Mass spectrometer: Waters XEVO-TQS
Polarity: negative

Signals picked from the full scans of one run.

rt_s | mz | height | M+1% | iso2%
561 | 172.596 | 3.5e6 | - | -
561 | 155.054 | 2.4e6 | - | -
561 | 232.647 | 2.2e6 | - | -
561 | 137.064 | 2.1e6 | - | -
561 | 155.182 | 2.1e6 | - | -
561 | 155.310 | 1.1e6 | - | -
561 | 197.372 | 7.9e5 | - | -
561 | 269.010 | 6.3e5 | - | -
564 | 172.916 | 5.3e6 | - | -
564 | 172.852 | 4.0e6 | - | -
564 | 420.663 | 1.2e6 | - | -
564 | 293.273 | 1.1e6 | - | -
564 | 477.763 | 8.0e5 | - | -
567 | 292.761 | 2.6e6 | - | -
567 | 140.585 | 1.2e6 | - | -
567 | 180.023 | 1.1e6 | - | -
567 | 324.769 | 9.6e5 | - | -
569 | 172.404 | 2.8e6 | - | -
569 | 252.749 | 1.6e6 | - | -
569 | 232.711 | 1.3e6 | - | -
569 | 137.000 | 1.1e6 | - | -
572 | 116.769 | 3.0e6 | - | -
572 | 155.118 | 3.0e6 | - | -
572 | 154.478 | 1.8e6 | - | -
572 | 140.649 | 1.4e6 | - | -
572 | 632.540 | 1.4e6 | - | -
572 | 324.897 | 1.3e6 | - | -
572 | 293.081 | 1.0e6 | - | -
577 | 172.468 | 2.6e6 | - | -
577 | 293.401 | 1.2e6 | - | -
577 | 136.168 | 1.0e6 | - | -
577 | 283.926 | 9.0e5 | - | -
577 | 499.079 | 8.5e5 | - | -
577 | 266.961 | 7.7e5 | - | -
580 | 632.156 | 1.5e6 | - | -
580 | 154.542 | 1.4e6 | - | -
580 | 77.265 | 1.3e6 | - | -
585 | 293.209 | 1.9e6 | - | -
585 | 121.058 | 1.2e6 | - | -
588 | 241.354 | 1.3e6 | - | -
